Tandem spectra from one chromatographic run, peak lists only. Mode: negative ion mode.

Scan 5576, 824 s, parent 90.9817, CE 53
TALL (30-100%) at m/z 58.6317, 61.4236, 78.3140, 79.9417, 88.3398.

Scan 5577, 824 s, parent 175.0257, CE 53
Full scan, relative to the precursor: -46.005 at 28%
TALL (30-100%) at m/z 78.9594, 87.0095, 91.9933, 115.0051, 149.8233.

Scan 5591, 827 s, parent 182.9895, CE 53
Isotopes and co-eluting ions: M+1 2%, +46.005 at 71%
TALL (30-100%) at m/z 68.9958.
MEDIUM (5-30%) at m/z 112.9871.

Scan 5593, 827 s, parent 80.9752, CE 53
TALL (30-100%) at m/z 51.1624, 51.9343, 54.1148, 69.6804, 78.4852.

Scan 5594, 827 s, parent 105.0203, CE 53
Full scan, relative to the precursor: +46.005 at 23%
TALL (30-100%) at m/z 59.0137.
MEDIUM (5-30%) at m/z 50.4239, 52.3316, 52.5218, 66.7345, 77.6900, 93.8905, 105.0205.

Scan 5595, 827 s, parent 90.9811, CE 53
TALL (30-100%) at m/z 56.6711, 59.0921, 62.8296, 69.8961.

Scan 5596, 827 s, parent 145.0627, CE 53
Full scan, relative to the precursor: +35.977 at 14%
TALL (30-100%) at m/z 62.7933, 65.4697, 65.7199, 83.1934, 83.4830, 86.0721, 91.8377, 91.9908, 98.9837, 125.3527.

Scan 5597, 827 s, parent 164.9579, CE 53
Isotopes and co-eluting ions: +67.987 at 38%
TALL (30-100%) at m/z 78.9595.
MEDIUM (5-30%) at m/z 51.5775, 61.2838, 68.4387, 72.6924, 96.9612, 96.9706, 135.7140, 142.7814, 153.6375.

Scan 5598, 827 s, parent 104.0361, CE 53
TALL (30-100%) at m/z 74.0250, 91.9920, 104.0366.
MEDIUM (5-30%) at m/z 72.0092.

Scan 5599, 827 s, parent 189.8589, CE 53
TALL (30-100%) at m/z 61.9883, 143.8665, 161.8771.
MEDIUM (5-30%) at m/z 57.0196, 80.9519, 91.9898, 96.1161, 121.8565, 128.0285, 174.9393, 182.9155.

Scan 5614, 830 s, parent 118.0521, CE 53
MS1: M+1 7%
TALL (30-100%) at m/z 72.0092, 74.0249.
MEDIUM (5-30%) at m/z 74.0213, 118.0521.

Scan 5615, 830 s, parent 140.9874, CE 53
TALL (30-100%) at m/z 50.8369, 54.2604, 57.9165, 60.0105, 73.1283, 91.9908, 104.2948.

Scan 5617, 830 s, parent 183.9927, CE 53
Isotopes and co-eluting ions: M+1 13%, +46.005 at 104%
TALL (30-100%) at m/z 68.9959, 69.9993.
MEDIUM (5-30%) at m/z 91.9892, 91.9940, 112.9870, 113.9906.

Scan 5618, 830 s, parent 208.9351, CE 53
TALL (30-100%) at m/z 76.0368, 83.0036, 90.0876, 105.1194.

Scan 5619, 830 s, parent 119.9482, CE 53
TALL (30-100%) at m/z 61.9883.
MEDIUM (5-30%) at m/z 52.7703, 55.8804, 61.3794, 66.2639, 91.9922.

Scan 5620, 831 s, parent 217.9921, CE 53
TALL (30-100%) at m/z 50.1573, 50.8158, 56.2288, 57.6827, 78.4118, 84.2271, 108.6339, 109.2143, 124.7875, 133.0157.

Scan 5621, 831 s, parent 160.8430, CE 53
TALL (30-100%) at m/z 51.0623, 54.0454, 55.8916, 80.0524, 91.9909, 160.8435.

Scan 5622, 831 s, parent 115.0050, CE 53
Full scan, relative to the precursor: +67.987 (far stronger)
TALL (30-100%) at m/z 57.1135, 57.1166, 82.5364, 94.1557, 104.5618.

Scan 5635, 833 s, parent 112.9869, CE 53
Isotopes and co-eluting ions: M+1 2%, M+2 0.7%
TALL (30-100%) at m/z 68.9958.
SHORT (0-5%) at m/z 112.9869.

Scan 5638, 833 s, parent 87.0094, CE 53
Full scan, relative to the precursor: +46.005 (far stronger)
TALL (30-100%) at m/z 51.1986, 53.9927, 55.5689, 60.7105, 61.9565, 68.2986, 87.0095.

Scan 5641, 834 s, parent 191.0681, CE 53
TALL (30-100%) at m/z 58.9590, 87.9257, 102.9501.
MEDIUM (5-30%) at m/z 60.9298, 74.0248, 81.9932, 91.9926, 191.0681.

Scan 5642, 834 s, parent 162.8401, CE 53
TALL (30-100%) at m/z 61.9883, 68.0028, 73.0129, 91.9912, 95.8741, 118.9946, 162.8401.

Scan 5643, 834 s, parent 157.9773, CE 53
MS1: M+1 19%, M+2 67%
TALL (30-100%) at m/z 61.9883.
MEDIUM (5-30%) at m/z 71.6814, 77.1629, 77.7945, 79.3371, 110.9177, 112.0532, 116.5608.

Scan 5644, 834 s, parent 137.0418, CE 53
TALL (30-100%) at m/z 53.9815, 71.7619, 93.0354, 106.7334.

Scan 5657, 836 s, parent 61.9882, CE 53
TALL (30-100%) at m/z 61.9883.

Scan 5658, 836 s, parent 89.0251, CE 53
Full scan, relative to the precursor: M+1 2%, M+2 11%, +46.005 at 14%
TALL (30-100%) at m/z 89.0251.
SHORT (0-5%) at m/z 51.6701, 51.9171, 65.0751, 65.5852, 85.2851.

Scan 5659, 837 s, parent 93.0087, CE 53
TALL (30-100%) at m/z 51.5582, 64.0069, 64.5018, 66.7408, 78.9488, 80.6873, 87.3868, 91.4947, 93.0105.

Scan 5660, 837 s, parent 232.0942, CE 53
TALL (30-100%) at m/z 73.0410, 99.9271.
MEDIUM (5-30%) at m/z 61.9884, 107.0566, 115.9222, 116.9299, 140.0844, 232.0951.

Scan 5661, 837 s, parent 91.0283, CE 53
TALL (30-100%) at m/z 52.9054, 56.9634, 61.9457, 64.9430, 78.0428.

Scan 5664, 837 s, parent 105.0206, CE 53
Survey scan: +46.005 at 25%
TALL (30-100%) at m/z 59.0137.
MEDIUM (5-30%) at m/z 52.0170, 62.5354, 63.5704, 73.5071, 74.9085, 78.8487, 99.7417.

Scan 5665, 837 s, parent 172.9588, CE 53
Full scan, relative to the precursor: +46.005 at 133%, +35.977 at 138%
TALL (30-100%) at m/z 154.9487.
MEDIUM (5-30%) at m/z 75.9503, 76.8910, 76.9705, 172.9585.

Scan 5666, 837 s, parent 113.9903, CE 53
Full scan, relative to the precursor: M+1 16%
TALL (30-100%) at m/z 52.3658, 66.4921, 68.9960, 69.9998, 76.5017, 76.8178, 76.8381.

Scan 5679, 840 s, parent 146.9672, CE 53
TALL (30-100%) at m/z 61.9883.

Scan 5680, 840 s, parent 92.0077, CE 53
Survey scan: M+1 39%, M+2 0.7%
TALL (30-100%) at m/z 56.8910, 69.7481, 81.0308.

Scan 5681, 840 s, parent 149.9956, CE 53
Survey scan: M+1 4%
TALL (30-100%) at m/z 59.0171, 63.0311, 70.9382, 106.0068, 114.9469, 149.9961.

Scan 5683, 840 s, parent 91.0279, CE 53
TALL (30-100%) at m/z 50.8615, 62.6308, 67.4200, 80.1469.

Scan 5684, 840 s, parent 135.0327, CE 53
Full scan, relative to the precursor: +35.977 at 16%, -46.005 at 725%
TALL (30-100%) at m/z 65.0146, 92.0263, 135.0327.
MEDIUM (5-30%) at m/z 75.0092, 89.0253.

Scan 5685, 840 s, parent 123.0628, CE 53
TALL (30-100%) at m/z 53.9896, 58.0266, 62.0775, 75.0130, 77.0289, 91.9893, 96.1148.

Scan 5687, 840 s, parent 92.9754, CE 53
TALL (30-100%) at m/z 66.0300, 74.9720, 78.9085.

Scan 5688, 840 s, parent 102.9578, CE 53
TALL (30-100%) at m/z 50.8133, 52.7554, 53.6157, 61.9882, 95.1367.

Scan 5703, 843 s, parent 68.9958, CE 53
TALL (30-100%) at m/z 52.7423.

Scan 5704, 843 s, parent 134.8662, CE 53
TALL (30-100%) at m/z 65.0145, 92.0263, 134.8667.
MEDIUM (5-30%) at m/z 58.9570, 61.9393, 66.0098, 89.0248, 102.9035.

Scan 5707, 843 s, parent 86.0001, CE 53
TALL (30-100%) at m/z 86.0003.
MEDIUM (5-30%) at m/z 59.6737, 67.5272, 81.3878.

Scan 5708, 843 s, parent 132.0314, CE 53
TALL (30-100%) at m/z 78.6491, 86.5473, 86.7089, 89.2957, 97.8444.

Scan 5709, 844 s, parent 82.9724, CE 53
TALL (30-100%) at m/z 56.8632, 66.1918, 66.6350, 74.1358.

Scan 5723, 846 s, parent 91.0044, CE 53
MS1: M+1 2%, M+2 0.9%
TALL (30-100%) at m/z 54.9317, 70.2025, 88.5221.

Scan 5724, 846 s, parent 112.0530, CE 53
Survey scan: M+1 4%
TALL (30-100%) at m/z 112.0530.
MEDIUM (5-30%) at m/z 53.3469, 82.1489, 106.4238, 108.2622.
SHORT (0-5%) at m/z 67.5277.

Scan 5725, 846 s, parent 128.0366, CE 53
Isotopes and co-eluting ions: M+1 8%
TALL (30-100%) at m/z 128.0367.
MEDIUM (5-30%) at m/z 51.0602, 53.0807, 59.0253, 62.0476, 64.8972, 65.9636, 74.0312, 74.9024, 75.0717, 80.0224, 85.9786, 97.8727, 97.9422, 99.9543, 102.9002, 104.1224, 104.8771, 109.1175, 118.0260, 118.1537, 122.9830.

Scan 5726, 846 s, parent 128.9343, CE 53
TALL (30-100%) at m/z 84.9437.
MEDIUM (5-30%) at m/z 52.6254, 53.8368, 56.1340, 91.9920, 96.9866, 108.7177.

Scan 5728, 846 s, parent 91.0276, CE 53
TALL (30-100%) at m/z 61.6900, 63.7537.

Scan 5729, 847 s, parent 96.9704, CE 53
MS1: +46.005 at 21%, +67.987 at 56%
TALL (30-100%) at m/z 78.9594.
MEDIUM (5-30%) at m/z 79.9579, 96.9707.

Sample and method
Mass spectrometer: Thermo Q Exactive Orbitrap
Sample: run type: pooled QC; sample source: Quality Control; chromatography: HILIC; Merck SeQuant ZIC-HILIC (150 x 2.1 mm, 5 µm); treatment group: Quality Control; material: Duodenum
Study: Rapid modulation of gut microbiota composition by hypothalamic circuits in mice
